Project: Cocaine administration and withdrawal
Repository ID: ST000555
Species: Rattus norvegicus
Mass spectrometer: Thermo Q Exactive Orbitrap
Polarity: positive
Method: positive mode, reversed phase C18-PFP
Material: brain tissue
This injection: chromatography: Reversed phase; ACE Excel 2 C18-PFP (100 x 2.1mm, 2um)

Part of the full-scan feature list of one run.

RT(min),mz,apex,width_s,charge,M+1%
4.07,268.3,2.8e4,11,-,-
4.07,974.3,2.5e4,6,-,-
4.07,288.2,2.5e4,3,-,-
4.08,590.8,5.2e4,3,-,-
4.08,582.4,4.4e4,2,-,-
4.08,407.2,3.4e4,2,-,-
4.08,919.9,3.2e4,3,-,-
4.08,988.3,2.8e4,3,-,-
4.08,878.1,2.6e4,2,-,-
4.09,948.6,1.0e5,3,1,35
4.09,241.1,3.1e4,3,-,-
4.09,907.2,3.0e4,3,-,-
4.09,405.5,2.6e4,4,-,-
4.09,940.4,5.3e4,4,-,-
4.09,982.9,4.8e4,3,-,-
4.09,363.0,3.9e4,2,1,39
4.09,994.5,3.6e4,4,-,-
4.09,362.1,2.7e4,3,-,-
4.10,991.6,8.8e4,3,1,32
4.10,983.3,4.0e4,3,1,64
4.11,129.2,8.2e4,3,-,-
4.11,300.3,6.3e4,2,-,-
4.11,624.0,4.4e4,1,-,-
4.11,604.4,4.0e4,2,-,-
4.11,612.7,3.9e4,2,-,-
4.11,301.3,3.5e4,3,-,-
4.11,403.4,3.4e4,2,-,-
4.11,614.5,3.3e4,2,-,-
4.11,847.0,8.4e4,3,1,71
4.11,302.2,4.6e4,2,-,-
4.11,156.1,2.8e4,4,-,-
4.12,217.1,5.9e4,16,-,-
4.12,925.8,3.8e4,3,-,-
4.12,331.2,3.8e4,8,-,-
4.12,854.8,3.1e4,4,-,-
4.12,861.5,2.8e4,4,1,87
4.12,794.5,2.6e4,2,-,-
4.13,908.6,8.2e4,3,-,-
4.13,194.2,6.7e4,4,-,-
4.13,975.5,6.0e4,2,-,-
4.13,751.0,4.5e4,2,-,-
4.13,326.1,3.6e4,5,-,-
4.13,890.7,3.3e4,3,-,-
4.13,870.0,3.2e4,5,1,88
4.13,745.2,2.6e4,3,1,70
4.14,436.8,6.1e4,2,-,-
4.14,975.1,5.9e4,4,-,-
4.14,841.1,5.4e4,4,1,78
4.14,913.8,5.0e4,2,1,51
4.14,813.0,4.5e4,3,1,45
4.14,645.7,3.9e4,3,-,-
4.14,894.2,3.7e4,3,-,-
4.14,956.1,3.7e4,3,1,66
4.14,423.6,3.3e4,3,-,-
4.14,417.8,3.3e4,3,-,-
4.14,953.3,2.6e4,6,-,-
4.14,861.0,2.6e4,2,-,-
4.14,643.4,1.0e5,2,-,-
4.14,173.0,9.3e4,64,-,-
4.14,909.1,6.7e4,3,1,32
4.14,908.1,6.4e4,3,-,-
4.14,429.4,5.1e4,2,-,-
4.14,878.7,4.4e4,2,-,-
4.14,308.2,4.0e4,2,-,-
4.14,278.0,3.6e4,2,-,-
4.14,912.9,2.9e4,4,-,-
4.14,981.0,2.8e4,5,-,-
4.14,295.1,2.7e4,4,-,-
4.15,831.7,5.0e4,3,1,63
4.15,174.2,3.8e4,55,-,-
4.16,823.5,3.2e4,3,-,-
4.16,895.1,2.8e4,3,-,-
4.16,144.2,2.7e4,36,-,-
4.16,850.9,2.6e4,3,-,-
4.16,451.3,5.9e4,2,1,35
4.16,657.0,4.7e4,2,-,-
4.16,438.4,4.4e4,2,1,37
4.16,444.1,3.9e4,2,-,-
4.17,665.6,1.2e5,2,1,44
4.17,445.1,3.3e4,3,-,-
4.17,432.7,3.2e4,3,-,-
4.17,450.4,3.0e4,4,-,-
4.18,346.2,7.5e4,2,-,-
4.18,347.3,4.0e4,2,-,-
4.18,299.2,3.7e4,2,-,-
4.18,921.7,2.9e4,5,-,-
4.19,995.6,7.6e4,2,-,-
4.19,810.8,6.3e4,3,-,-
4.19,298.3,5.4e4,4,-,-
4.19,316.1,4.7e4,2,-,-
4.19,315.1,4.4e4,4,-,-
4.19,188.1,4.2e4,59,-,-
4.19,314.2,3.4e4,3,-,-
4.19,743.0,3.3e4,3,-,-
4.19,805.9,1.0e5,2,1,37
4.19,687.4,9.1e4,2,1,70
4.19,811.6,7.5e4,3,1,37
4.19,447.3,7.0e4,2,-,-
4.19,458.8,6.4e4,2,1,49
4.19,996.3,6.4e4,2,1,31
4.19,884.8,5.3e4,2,1,64
4.19,452.9,4.6e4,2,1,44
4.19,298.2,4.6e4,4,-,-
4.19,679.0,4.3e4,3,1,54
4.19,882.6,4.0e4,3,1,53
4.19,946.9,3.7e4,4,-,-
4.19,846.9,3.5e4,3,-,-
4.19,942.9,3.2e4,5,-,-
4.19,918.3,3.2e4,4,-,-
4.19,948.2,2.7e4,4,-,-
4.20,941.3,1.1e5,3,-,-
4.20,961.0,5.4e4,3,-,-
4.20,969.0,5.3e4,4,1,85
4.20,969.6,4.8e4,3,-,-
4.20,813.6,3.9e4,2,-,-
4.20,945.5,3.8e4,3,-,-
4.20,852.4,3.7e4,2,-,-
4.20,960.3,3.5e4,6,1,66
4.20,966.5,3.4e4,4,-,-
4.20,976.9,3.3e4,2,-,-
4.20,873.5,3.1e4,4,-,-
4.20,944.8,2.7e4,7,-,-
4.20,891.7,2.6e4,2,1,69
4.21,870.0,1.0e5,3,1,64
4.21,224.2,6.5e4,2,-,-
4.21,872.2,4.4e4,4,-,-
4.21,951.7,3.9e4,5,1,81
4.21,949.5,3.3e4,3,1,93
4.21,282.4,2.7e4,4,-,-
4.22,864.7,8.9e4,3,-,-
4.22,940.0,7.5e4,4,-,-
4.22,869.5,7.0e4,1,-,-
4.22,300.3,4.5e4,4,-,-
4.22,468.3,3.6e4,3,-,-
4.22,947.2,2.9e4,4,-,-
4.22,935.3,2.6e4,4,-,-
4.22,932.4,1.0e5,4,-,-
4.22,933.3,9.9e4,4,-,-
4.22,709.5,8.5e4,1,1,35
4.22,473.4,6.1e4,2,-,-
4.22,937.7,5.6e4,3,1,90
4.22,474.3,4.3e4,3,-,-
4.22,467.6,4.0e4,4,-,-
4.22,912.1,3.0e4,7,-,-
4.22,703.6,2.7e4,4,-,-
4.23,294.3,8.6e4,2,-,-
4.23,870.4,8.1e4,3,-,-
4.23,999.8,4.1e4,4,-,-
4.23,827.5,3.6e4,4,-,-
4.23,494.4,2.7e4,5,-,-
4.24,286.3,8.9e4,3,-,-
4.24,287.3,6.1e4,2,-,-
4.24,330.1,3.9e4,3,-,-
4.24,285.3,3.8e4,4,-,-
4.24,318.2,2.6e4,12,-,-
4.24,999.6,1.2e5,3,-,-
4.24,495.4,7.7e4,2,-,-
4.24,476.6,6.2e4,2,1,31
4.24,488.2,5.6e4,2,-,-
4.24,482.4,5.3e4,2,-,-
4.24,914.1,4.9e4,5,-,-
4.24,489.1,4.7e4,2,-,-
4.24,868.4,3.6e4,4,-,-
4.24,483.3,3.5e4,1,1,38
4.24,391.0,3.1e4,4,-,-
4.24,732.6,2.7e4,2,-,-
4.25,731.2,3.8e4,4,-,-
4.27,491.4,8.6e4,2,-,-
4.27,510.2,7.8e4,2,-,-
4.27,497.3,5.7e4,3,1,26
4.27,503.7,3.4e4,2,-,-
4.27,765.6,3.1e4,4,-,-
4.27,753.6,8.7e4,2,-,-
4.28,839.0,4.3e4,2,-,-
4.28,86.5,3.6e4,5,-,-
4.28,368.3,3.0e4,5,-,-
4.28,916.2,2.8e4,4,-,-
4.28,124.2,2.7e4,21,-,-
4.28,773.2,2.6e4,4,-,-
4.29,917.0,1.0e5,3,1,22
4.29,506.1,5.7e4,2,-,-
4.29,993.3,3.4e4,2,-,-
4.29,976.2,3.0e4,3,-,-
4.30,974.4,9.9e4,3,1,15
4.30,525.0,8.2e4,1,-,-
4.30,517.4,7.0e4,2,1,53
4.30,511.7,6.5e4,2,-,-
4.30,990.4,5.4e4,3,-,-
4.30,995.7,4.7e4,4,-,-
4.30,519.2,2.6e4,4,-,-
4.30,984.9,8.4e4,2,1,69
4.30,987.8,7.6e4,3,1,74
4.30,973.5,6.5e4,3,-,-
4.30,996.5,6.2e4,3,1,43
4.30,983.8,5.0e4,5,-,-
4.30,998.4,3.6e4,2,-,-
4.30,775.2,3.4e4,3,-,-
4.30,995.2,3.2e4,4,-,-
4.31,520.7,6.7e4,2,-,-
4.31,307.2,6.4e4,2,1,28
4.31,527.0,4.3e4,2,1,32
4.31,240.1,2.6e4,3,-,-
4.32,532.1,7.0e4,3,-,-
4.32,526.4,5.8e4,2,-,-
4.32,992.3,5.5e4,4,-,-
4.32,797.5,4.8e4,2,-,-
4.32,533.2,4.7e4,2,-,-
4.32,323.7,4.3e4,2,-,-
4.32,356.3,4.0e4,3,-,-
4.32,520.3,3.0e4,4,-,-
4.32,960.8,2.8e4,4,-,-
4.33,845.8,3.5e4,2,-,-
4.33,790.4,4.0e4,3,-,-
4.33,819.5,3.4e4,2,-,-
4.33,541.7,3.1e4,3,1,55
4.33,984.5,3.1e4,2,-,-
4.34,553.9,8.6e4,2,-,-
4.34,541.0,5.9e4,3,-,-
4.34,546.7,5.8e4,2,-,-
4.34,535.3,5.4e4,3,-,-
4.34,547.9,5.2e4,2,-,-
4.34,953.0,3.9e4,1,-,-
4.34,959.0,3.1e4,2,-,-
4.34,380.4,2.6e4,3,-,-
4.35,932.8,4.7e4,2,-,-
4.35,969.9,4.5e4,2,-,-
4.35,938.3,9.7e4,1,-,-
4.35,561.4,8.2e4,2,1,45
4.35,555.9,7.3e4,2,1,41
4.35,550.0,6.1e4,2,-,-
4.35,568.8,5.9e4,2,-,-
4.35,953.9,5.6e4,2,1,62
4.35,550.3,4.2e4,4,-,-
4.35,946.2,3.6e4,3,-,-
4.35,562.3,3.5e4,3,-,-
4.36,879.2,3.8e4,2,-,-
4.37,117.2,3.8e4,24,-,-
4.37,565.1,3.0e4,3,-,-
4.38,570.4,9.6e4,2,-,-
4.38,583.3,6.2e4,3,1,32
4.38,576.2,6.0e4,2,-,-
4.38,564.6,5.2e4,2,-,-
4.38,228.1,3.9e4,3,-,-
4.38,987.6,4.5e4,3,-,-
4.38,416.3,3.1e4,2,1,39
4.39,982.7,7.6e4,2,-,-
4.39,919.5,5.9e4,3,-,-
4.39,590.7,5.8e4,2,-,-
4.39,231.1,5.8e4,3,-,-
4.39,452.3,5.3e4,2,-,-
4.39,585.1,4.3e4,3,-,-
4.39,591.6,4.0e4,2,-,-
4.39,986.9,3.5e4,3,-,-
4.39,268.9,2.6e4,15,-,-
4.40,242.1,8.4e4,2,-,-
4.40,988.3,6.4e4,3,-,-
4.40,598.1,6.4e4,2,-,-
4.40,579.4,5.9e4,3,-,-
4.40,929.6,5.8e4,3,1,77
4.40,927.4,4.8e4,3,1,62
4.40,759.1,4.3e4,3,-,-
4.40,916.8,3.9e4,2,-,-
4.40,453.6,3.8e4,3,-,-
4.40,994.5,3.2e4,2,1,76
4.40,935.0,2.7e4,4,-,-
4.41,95.1,7.5e4,5,-,-
4.41,454.4,6.9e4,7,1,49
4.41,206.1,5.5e4,19,-,-
4.41,860.7,4.9e4,1,-,-
4.41,922.6,4.5e4,4,1,60
4.41,593.7,3.7e4,3,-,-
4.41,347.3,3.6e4,4,-,-
4.41,907.6,3.5e4,3,-,-
4.41,996.9,3.2e4,4,-,-
4.41,478.3,2.8e4,3,-,-
4.41,926.5,2.6e4,4,-,-
4.41,204.8,1.1e5,20,-,-
4.41,605.6,7.5e4,2,1,53
4.41,989.4,6.7e4,6,1,43
4.41,599.8,6.2e4,1,-,-
4.41,612.9,6.0e4,3,-,-
4.41,463.0,5.2e4,2,-,-
4.41,464.3,4.5e4,2,-,-
4.41,997.5,4.3e4,6,-,-
4.41,991.6,4.3e4,7,-,-
4.41,330.1,4.0e4,2,-,-
4.41,594.1,3.3e4,3,-,-
4.41,300.5,2.6e4,5,-,-
4.42,155.1,4.6e4,69,-,-
4.42,614.4,4.5e4,2,1,37
4.42,933.9,3.0e4,3,-,-
4.43,626.0,1.0e5,2,1,65
4.43,620.2,7.9e4,2,1,46
4.43,475.1,5.2e4,2,-,-
4.43,991.1,4.7e4,3,1,83
4.43,469.6,3.6e4,2,-,-
4.43,608.6,3.3e4,4,1,33
4.43,461.1,3.0e4,2,1,46
4.43,982.1,1.0e5,3,-,-
4.44,629.2,5.1e4,2,-,-
4.44,992.7,4.1e4,2,1,65
4.44,642.3,3.6e4,4,-,-
4.44,623.3,2.8e4,4,-,-
4.45,485.0,6.8e4,2,-,-
4.45,486.3,6.5e4,4,-,-
4.45,634.9,3.3e4,3,-,-
4.45,961.6,3.3e4,2,-,-
4.45,635.8,2.7e4,3,-,-
4.45,467.6,2.6e4,3,-,-
4.46,984.1,6.3e4,3,-,-
4.46,491.8,5.3e4,2,1,52
4.46,175.0,5.0e4,50,-,-
4.46,881.6,4.9e4,3,-,-
4.46,487.4,3.6e4,4,1,36
4.46,483.2,3.1e4,2,-,-
4.46,843.1,2.6e4,6,-,-
4.46,655.3,1.1e5,2,-,-
4.46,496.0,1.0e5,2,-,-
4.46,993.1,6.5e4,4,-,-
4.46,497.3,6.3e4,3,1,51
4.46,206.9,5.6e4,46,-,-
4.46,649.5,4.6e4,2,-,-
4.46,478.8,3.4e4,3,-,-
4.46,940.5,2.9e4,4,-,-
4.47,670.0,1.0e5,1,-,-
4.47,508.1,4.7e4,2,-,-
4.47,494.0,4.6e4,2,1,25
4.47,904.8,3.8e4,3,-,-
4.47,657.2,2.7e4,3,-,-
4.48,507.0,7.4e4,2,-,-
4.48,290.2,6.4e4,2,-,-
4.48,664.1,3.5e4,3,-,-
4.48,291.3,3.4e4,2,-,-
4.48,289.1,3.3e4,3,-,-
4.48,851.2,3.2e4,4,-,-
4.48,933.8,3.1e4,3,-,-
4.48,892.2,3.0e4,3,-,-
4.48,665.0,2.9e4,2,-,-
4.48,770.1,2.6e4,3,-,-
4.49,187.0,9.9e4,55,-,-
4.49,865.6,8.2e4,2,1,61
4.49,684.6,8.1e4,2,-,-
4.49,504.9,5.2e4,2,1,35
4.49,519.3,5.1e4,1,-,-
4.49,876.7,4.6e4,3,1,65
4.49,932.0,4.0e4,3,1,81
4.49,509.5,3.9e4,3,-,-
4.49,859.6,3.6e4,2,1,83
4.49,723.7,3.5e4,3,-,-
4.49,789.2,3.4e4,3,-,-
4.49,508.6,3.4e4,3,-,-
4.49,797.4,3.2e4,3,-,-
4.49,875.5,3.1e4,3,-,-
4.49,878.5,3.1e4,4,-,-
4.49,268.5,3.0e4,4,-,-
4.49,886.1,2.8e4,3,-,-
4.49,879.4,2.7e4,4,1,85
4.49,942.7,2.7e4,2,1,71
4.49,775.9,2.7e4,3,-,-
4.49,871.2,1.1e5,3,-,-
4.49,811.1,1.1e5,3,1,35
4.49,518.1,8.4e4,2,-,-
4.49,816.3,6.5e4,3,-,-
4.49,873.3,6.3e4,2,-,-
4.49,883.5,5.5e4,2,1,62
4.49,815.4,5.4e4,3,-,-
4.49,820.8,5.0e4,2,-,-
4.49,887.1,4.2e4,2,1,84
4.49,823.7,4.2e4,3,1,79
4.49,520.3,3.9e4,3,1,52
4.49,804.9,3.9e4,4,-,-
4.49,513.7,3.5e4,2,-,-
4.49,686.2,3.4e4,3,-,-
4.49,678.8,3.3e4,3,1,69
4.49,825.9,3.1e4,2,-,-
4.49,500.7,2.9e4,2,-,-
4.49,812.5,2.9e4,3,-,-
4.49,909.7,2.8e4,4,-,-
4.49,907.4,2.8e4,3,-,-
4.49,953.9,2.7e4,2,-,-
4.50,256.9,1.3e5,3,-,-
4.50,818.9,9.0e4,3,-,-
4.50,798.4,8.5e4,4,-,-
4.50,255.1,7.5e4,3,-,-
4.50,805.4,7.0e4,3,1,78
4.50,464.4,6.6e4,3,-,-
4.50,530.2,5.6e4,1,1,36
4.50,830.5,4.9e4,4,-,-
4.50,524.9,4.2e4,3,1,53
4.50,813.1,3.7e4,2,1,77
4.50,831.2,3.3e4,3,1,46
4.50,841.6,2.7e4,2,-,-
4.50,821.4,2.7e4,3,-,-
4.51,838.9,7.7e4,2,1,84
4.51,529.1,6.5e4,3,-,-
4.51,283.9,6.3e4,2,-,-
4.51,699.1,5.8e4,2,-,-
4.51,254.3,4.7e4,3,-,-
4.51,516.2,4.3e4,1,-,-
4.51,285.1,3.8e4,3,-,-
